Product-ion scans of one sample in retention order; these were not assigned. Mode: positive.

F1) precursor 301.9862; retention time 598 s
214.996: 8
216.005: 30
218.020: 13
235.957: 6
237.971: 7
249.973: 8
250.980: 21
251.988: 22
252.994: 12
253.988: 4
271.941: 16
286.963: 7
299.992: 7
301.987: 100

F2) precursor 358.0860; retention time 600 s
85.077: 3
98.079: 3
130.038: 3
131.045: 3
180.038: 5
194.011: 3
207.041: 3
209.036: 39
223.011: 28
224.018: 7
238.034: 19
239.011: 5
243.004: 3
243.971: 3
258.994: 18
272.022: 11
273.015: 4
274.018: 100
275.023: 3

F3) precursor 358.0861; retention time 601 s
85.076: 2
98.080: 3
130.039: 3
131.046: 3
145.061: 2
180.037: 8
194.013: 3
207.040: 3
209.036: 36
223.010: 30
224.018: 7
225.026: 4
238.034: 23
239.009: 2
243.971: 4
258.994: 17
272.022: 9
273.019: 4
274.018: 100
275.022: 2

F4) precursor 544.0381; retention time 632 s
180.037: 3
209.036: 35
223.010: 16
224.018: 5
225.027: 4
238.034: 28
258.994: 13
272.022: 7
273.017: 3
274.017: 100
275.021: 3
347.033: 3
398.039: 3
412.014: 3
432.007: 10
447.029: 3
476.028: 3
494.040: 9

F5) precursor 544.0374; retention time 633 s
180.037: 2
209.035: 32
223.010: 15
224.018: 4
225.026: 4
238.034: 26
258.994: 12
272.021: 7
273.016: 3
274.017: 100
275.021: 3
300.023: 2
347.033: 3
398.039: 4
412.013: 3
432.006: 11
447.029: 3
476.028: 3
494.038: 9

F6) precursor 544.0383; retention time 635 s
180.037: 2
207.040: 2
209.035: 28
223.010: 12
224.019: 3
225.027: 4
238.033: 20
258.994: 10
272.021: 8
273.015: 3
274.017: 100
275.022: 3
347.033: 3
398.038: 3
412.013: 2
432.006: 9
447.030: 3
476.027: 3
494.037: 10

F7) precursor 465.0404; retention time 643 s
165.031: 7
209.036: 36
223.011: 21
225.027: 5
238.033: 23
258.994: 10
272.022: 24
274.018: 100
387.984: 6
397.034: 7
415.044: 16
416.984: 9
434.029: 7
445.035: 6
447.031: 38
447.206: 7
465.040: 17

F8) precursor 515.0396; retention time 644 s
209.036: 34
223.010: 19
224.018: 4
225.026: 4
238.034: 26
258.994: 12
272.022: 9
274.018: 100
275.021: 5
300.025: 5
318.034: 7
403.980: 10
415.040: 8
416.984: 5
419.005: 8
432.012: 5
433.015: 13
434.027: 21
447.030: 27
465.040: 15
497.029: 8
515.039: 5

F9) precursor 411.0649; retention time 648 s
130.038: 3
180.037: 4
194.012: 2
207.039: 2
209.036: 35
223.010: 24
224.018: 5
225.026: 4
238.034: 22
243.970: 2
258.994: 15
272.022: 10
273.017: 3
274.017: 100
275.021: 3

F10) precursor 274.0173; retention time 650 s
96.071: 14
130.038: 31
131.046: 35
145.062: 20
159.037: 9
165.014: 20
180.038: 28
194.013: 40
195.020: 15
209.036: 73
210.003: 18
214.973: 13
222.005: 12
223.011: 88
224.018: 32
225.027: 11
238.034: 68
243.971: 66
257.987: 10
258.994: 38
272.022: 10
274.018: 100

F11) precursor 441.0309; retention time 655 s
381.986: 12
408.989: 7
410.984: 46
411.987: 5
426.009: 44
439.035: 9
441.031: 100

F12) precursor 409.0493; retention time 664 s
164.006: 6
165.013: 3
179.030: 5
193.005: 4
212.956: 6
214.006: 27
227.980: 10
241.008: 10
242.003: 3
243.004: 100
244.007: 3
256.979: 5
272.002: 16
360.058: 4

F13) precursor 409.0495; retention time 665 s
149.990: 2
164.007: 7
165.014: 3
166.022: 3
179.029: 8
193.004: 5
198.981: 4
208.028: 3
212.009: 3
212.957: 8
214.005: 32
227.980: 13
241.008: 13
242.003: 3
243.004: 100
244.008: 3
256.978: 5
272.003: 14
360.059: 3

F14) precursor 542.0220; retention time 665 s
220.018: 5
361.048: 4
381.000: 9
396.024: 7
399.013: 9
409.998: 10
414.033: 4
428.008: 15
432.980: 3
448.004: 7
463.025: 4
490.028: 10
491.023: 7
492.023: 100
493.027: 6

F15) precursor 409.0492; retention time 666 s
164.006: 5
165.013: 4
166.021: 2
179.030: 6
193.004: 4
198.982: 2
208.027: 3
212.010: 3
212.957: 6
214.005: 28
227.981: 11
241.008: 9
242.003: 3
243.004: 100
244.008: 3
256.980: 6
272.002: 12
360.059: 3

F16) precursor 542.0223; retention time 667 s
220.017: 4
381.000: 11
396.024: 5
399.011: 9
409.998: 9
428.009: 15
448.003: 5
463.025: 5
490.026: 11
491.022: 6
492.024: 100

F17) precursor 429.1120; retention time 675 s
77.022: 14
104.032: 16
217.060: 5
226.033: 5
229.062: 4
230.070: 8
238.018: 6
240.013: 29
242.030: 10
251.028: 8
264.036: 10
277.045: 4
314.036: 6
323.050: 4
371.052: 7
372.045: 5
373.049: 100
374.051: 10
429.112: 7

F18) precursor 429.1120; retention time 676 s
77.021: 19
104.032: 28
217.061: 7
226.035: 5
229.062: 5
230.069: 11
238.020: 6
240.014: 38
242.029: 14
251.030: 13
264.038: 13
277.045: 7
314.036: 7
323.052: 4
371.052: 6
373.049: 100
374.054: 9
429.110: 5

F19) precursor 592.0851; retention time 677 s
247.035: 16
265.045: 4
281.039: 4
323.036: 20
337.048: 21
338.059: 11
349.047: 3
365.059: 8
366.057: 5
367.058: 100
496.049: 20
497.059: 8
498.064: 4
509.077: 6
510.070: 6
511.073: 46
512.080: 26
513.086: 29
590.088: 7
592.084: 49

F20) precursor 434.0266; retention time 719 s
195.996: 8
238.030: 8
278.047: 7
279.023: 26
305.031: 9
312.016: 19
326.031: 13
334.029: 8
335.036: 10
340.006: 9
341.014: 35
350.059: 24
355.031: 8
369.004: 12
370.012: 39
382.032: 10
383.035: 9
384.027: 100
385.035: 66
405.030: 9
432.026: 8
434.027: 50

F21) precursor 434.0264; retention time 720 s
195.997: 9
238.029: 8
278.047: 15
279.025: 35
300.025: 9
311.008: 9
312.016: 28
326.032: 16
334.028: 8
335.036: 10
340.008: 9
341.015: 49
350.060: 36
369.007: 15
370.013: 46
382.033: 12
383.036: 12
384.028: 100
385.035: 69
405.030: 9
432.030: 11
434.027: 55

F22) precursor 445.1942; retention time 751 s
105.033: 31
149.023: 46
164.963: 13
180.958: 10
193.993: 17
197.081: 14
202.998: 21
210.969: 8
220.953: 11
222.024: 20
231.031: 12
238.964: 13
250.055: 48
259.061: 15
278.087: 79
279.090: 8
287.092: 12
306.118: 100
307.119: 14
324.980: 15
342.989: 8
351.089: 18

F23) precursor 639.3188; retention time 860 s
83.048: 11
117.010: 17
133.100: 11
147.020: 7
147.115: 6
175.015: 8
181.025: 58
197.071: 8
243.150: 9
313.119: 9
321.028: 9
369.182: 46
370.185: 8
639.319: 100

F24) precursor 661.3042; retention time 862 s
455.137: 18
456.139: 5
605.241: 9
661.302: 100

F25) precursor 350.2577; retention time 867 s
93.019: 7
95.085: 11
112.027: 53
121.032: 9
131.001: 28
149.012: 16
223.049: 9
231.143: 48
239.237: 19
313.204: 12
313.276: 22
331.217: 11
335.296: 10
350.258: 100

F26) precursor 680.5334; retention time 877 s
115.086: 5
231.142: 10
350.257: 49
350.759: 20
351.261: 5
353.265: 100
354.269: 23
515.395: 25
515.897: 17
516.398: 5

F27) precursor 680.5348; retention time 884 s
115.086: 7
231.143: 9
350.258: 46
350.759: 18
351.260: 5
351.300: 3
353.266: 100
354.270: 21
369.312: 2
515.396: 23
515.897: 14
516.399: 6

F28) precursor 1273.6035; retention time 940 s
581.242: 15
582.246: 4
637.305: 100
638.309: 33
639.312: 7
1273.602: 43

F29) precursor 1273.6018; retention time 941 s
581.242: 14
582.246: 4
637.305: 100
638.309: 33
639.312: 6
1273.602: 33

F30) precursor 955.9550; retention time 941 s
525.180: 3
581.243: 33
582.246: 10
583.249: 2
637.305: 100
638.308: 38
639.312: 8

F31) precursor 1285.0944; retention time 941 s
581.243: 12
582.247: 4
637.307: 100
638.309: 38
639.313: 9
659.288: 50
660.292: 17
966.447: 9
966.946: 13
967.449: 7
1273.603: 50
1274.606: 36
1275.605: 13
1285.094: 33

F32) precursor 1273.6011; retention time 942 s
581.243: 16
582.246: 5
637.306: 100
638.309: 37
639.312: 7
1273.603: 30

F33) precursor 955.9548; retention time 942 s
525.181: 3
581.243: 33
582.246: 10
583.249: 2
637.305: 100
638.309: 37
639.312: 8

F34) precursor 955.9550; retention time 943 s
525.179: 2
581.242: 32
582.247: 10
637.305: 100
638.308: 37
639.310: 7

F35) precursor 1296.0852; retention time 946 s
637.305: 15
638.308: 6
659.286: 100
659.788: 3
660.290: 36
661.292: 8
677.297: 2
974.952: 5
975.459: 6
975.964: 4
977.434: 20
977.937: 21
978.438: 10
978.939: 5
1292.577: 4
1293.086: 7
1293.599: 11
1294.100: 8
1296.085: 35

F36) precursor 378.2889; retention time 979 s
71.085: 10
85.101: 9
95.085: 15
112.028: 18
131.001: 29
267.268: 23
323.227: 15
341.236: 18
341.305: 28
359.248: 17
378.288: 100

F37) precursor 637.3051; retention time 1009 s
83.049: 6
147.117: 22
161.130: 4
260.993: 10
337.025: 37
338.030: 5
393.086: 42
394.088: 7
637.305: 100

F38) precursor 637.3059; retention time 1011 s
83.049: 4
147.116: 32
148.119: 3
163.016: 4
260.992: 9
307.109: 4
337.023: 29
338.025: 3
393.086: 40
394.090: 6
637.306: 100

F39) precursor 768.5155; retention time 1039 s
86.059: 4
95.085: 9
109.100: 5
120.966: 88
206.018: 100
207.018: 10
239.235: 5
563.503: 12
768.512: 94

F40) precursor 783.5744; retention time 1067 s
86.059: 2
301.142: 7
393.297: 100
394.301: 21
395.302: 3
413.267: 50
414.270: 13

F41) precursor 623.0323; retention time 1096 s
125.994: 14
269.937: 16
287.948: 13
289.944: 19
290.928: 13
331.953: 29
351.960: 18
353.953: 14
393.971: 42
413.977: 20
415.972: 25
455.987: 34
475.995: 38
477.990: 47
540.006: 76
558.015: 29
623.032: 100

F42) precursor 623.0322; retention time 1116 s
125.991: 9
289.943: 16
292.922: 9
311.945: 9
331.954: 31
351.958: 16
393.970: 37
413.977: 27
415.972: 17
455.989: 21
475.993: 33
477.991: 39
540.007: 72
558.018: 28
623.031: 100

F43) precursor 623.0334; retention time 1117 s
125.992: 15
289.942: 19
290.927: 15
291.942: 17
331.954: 29
333.950: 11
351.961: 28
393.970: 45
413.978: 28
415.972: 20
455.986: 32
475.993: 29
477.990: 48
540.006: 100
558.018: 30
623.029: 99

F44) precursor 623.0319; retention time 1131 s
125.991: 10
269.936: 9
289.943: 19
290.928: 9
329.959: 8
331.953: 16
351.960: 13
393.971: 31
413.978: 19
415.971: 20
455.987: 24
475.992: 25
477.991: 41
540.005: 67
541.009: 12
558.017: 27
623.031: 100

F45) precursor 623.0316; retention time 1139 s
125.990: 8
269.939: 12
289.944: 15
291.940: 12
329.958: 9
331.953: 22
351.960: 13
393.970: 35
413.976: 22
415.972: 14
455.987: 28
475.993: 27
477.990: 31
540.008: 65
558.018: 37
623.033: 100

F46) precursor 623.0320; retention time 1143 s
125.992: 8
168.001: 7
186.962: 8
269.936: 12
289.942: 16
290.927: 11
291.938: 9
311.947: 10
331.955: 28
351.960: 19
353.955: 9
373.966: 9
393.970: 37
413.978: 27
415.974: 18
455.990: 20
475.993: 27
477.990: 35
540.008: 65
558.019: 31
623.031: 100

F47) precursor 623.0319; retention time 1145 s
269.937: 11
287.948: 12
289.943: 14
291.936: 12
331.954: 40
333.948: 13
351.961: 18
353.955: 14
393.972: 49
413.976: 24
415.972: 27
455.986: 31
457.983: 11
475.992: 36
477.989: 55
540.007: 75
558.018: 39
623.031: 100

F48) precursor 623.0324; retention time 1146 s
125.992: 14
269.936: 9
287.947: 12
289.944: 22
290.926: 10
291.938: 11
292.922: 9
331.952: 26
351.961: 19
393.971: 41
413.976: 27
415.972: 20
455.990: 27
475.992: 35
477.990: 41
540.005: 73
541.007: 11
558.017: 33
623.031: 100

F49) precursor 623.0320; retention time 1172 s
115.086: 36
267.941: 10
289.943: 17
331.953: 21
333.951: 9
351.299: 8
351.960: 15
353.954: 8
393.971: 40
413.976: 19
415.972: 18
455.986: 21
457.984: 10
475.994: 27
477.989: 37
540.005: 65
558.018: 25
623.031: 100

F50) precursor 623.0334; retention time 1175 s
115.086: 10
269.937: 10
289.941: 17
290.928: 10
291.938: 9
311.948: 9
331.952: 22
351.959: 14
373.963: 8
393.969: 34
413.977: 20
415.970: 16
455.988: 27
475.994: 34
477.989: 36
540.006: 69
558.019: 21
623.031: 100

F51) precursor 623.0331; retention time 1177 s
115.088: 9
125.991: 10
269.936: 10
274.932: 10
287.947: 10
289.942: 18
331.953: 29
351.962: 15
373.961: 11
393.970: 42
413.977: 25
415.972: 15
455.986: 22
475.994: 26
477.989: 44
540.006: 72
558.019: 25
623.031: 100

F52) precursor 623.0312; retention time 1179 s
125.991: 11
248.980: 10
269.938: 15
287.947: 12
289.943: 16
290.927: 10
291.938: 11
329.958: 12
331.955: 25
351.961: 19
352.946: 9
393.970: 35
395.969: 10
413.978: 26
415.972: 18
455.987: 26
475.994: 30
477.992: 34
540.006: 69
541.013: 12
558.018: 22
623.031: 100

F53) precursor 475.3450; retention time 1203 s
136.953: 10
150.970: 17
152.949: 11
166.964: 15
182.959: 6
193.016: 69
194.016: 10
200.969: 7
209.011: 20
211.028: 13
227.023: 9
245.032: 5
249.080: 24
265.074: 9
267.090: 17
283.085: 19
305.142: 10
321.135: 7
475.345: 100

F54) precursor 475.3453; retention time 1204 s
136.953: 14
150.969: 16
152.949: 12
166.964: 12
168.944: 7
182.959: 9
193.016: 81
194.017: 13
207.032: 6
209.012: 18
211.027: 20
227.022: 9
245.034: 5
249.079: 26
251.093: 6
265.074: 11
267.089: 23
283.085: 14
305.140: 7
323.152: 5
339.146: 7
475.345: 100

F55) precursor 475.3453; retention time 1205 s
136.954: 14
150.969: 22
152.948: 16
166.965: 18
168.945: 8
182.960: 11
191.000: 7
193.016: 100
194.017: 16
195.014: 8
200.969: 7
207.032: 8
209.011: 29
211.027: 23
227.022: 16
249.079: 31
250.080: 9
251.092: 8
265.074: 15
267.090: 28
283.084: 18
475.345: 89

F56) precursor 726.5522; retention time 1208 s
81.069: 3
95.085: 4
107.087: 2
109.101: 4
119.085: 27
123.117: 2
135.081: 2
197.079: 10
235.096: 100
236.100: 14
551.503: 4
552.506: 9
553.512: 3
681.472: 4
726.553: 18

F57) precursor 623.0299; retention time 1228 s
125.991: 10
269.937: 9
289.945: 19
329.957: 9
331.955: 25
351.959: 14
393.972: 33
413.976: 20
415.973: 15
455.989: 25
475.995: 27
477.990: 41
540.007: 60
558.016: 26
623.032: 100

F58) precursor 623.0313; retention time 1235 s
115.087: 84
331.955: 8
351.299: 19
393.970: 12
415.972: 9
455.987: 9
475.993: 7
477.989: 20
540.007: 56
558.017: 13
623.032: 100

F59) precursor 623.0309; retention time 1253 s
125.991: 13
269.936: 11
289.945: 18
290.927: 12
291.939: 12
331.952: 26
351.961: 21
393.970: 43
395.963: 10
413.975: 28
415.975: 19
455.987: 26
475.994: 33
477.989: 41
540.006: 88
558.017: 29
623.032: 100

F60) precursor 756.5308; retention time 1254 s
81.070: 5
83.085: 2
95.085: 6
97.101: 3
107.085: 3
109.101: 4
121.101: 4
123.117: 4
135.117: 5
149.130: 3
195.002: 30
197.081: 28
198.084: 2
235.096: 100
236.100: 14
237.109: 6
263.129: 2
329.176: 3
603.534: 6
756.533: 20

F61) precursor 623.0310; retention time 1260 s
269.937: 17
289.945: 17
331.953: 24
351.959: 17
393.969: 43
413.977: 26
415.975: 22
455.991: 17
475.996: 29
477.991: 43
540.007: 68
558.016: 25
623.033: 100

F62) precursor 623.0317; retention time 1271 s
269.936: 10
289.943: 21
290.927: 11
291.939: 12
331.953: 23
333.948: 10
351.961: 16
393.970: 39
413.976: 22
455.988: 28
475.994: 30
477.988: 47
540.006: 73
558.016: 19
623.031: 100

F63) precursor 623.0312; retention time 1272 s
125.990: 10
289.941: 12
331.953: 19
351.960: 17
393.969: 33
413.975: 22
415.973: 18
455.986: 28
475.993: 27
477.990: 35
540.006: 61
558.020: 24
623.032: 100

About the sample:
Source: Burkholderia cenocepacia
MS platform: impact II
This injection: method: positive mode, impact II; extract: ethyl acetate; strain: J2315; medium: M9 minimal medium; genotype: wild type
Project: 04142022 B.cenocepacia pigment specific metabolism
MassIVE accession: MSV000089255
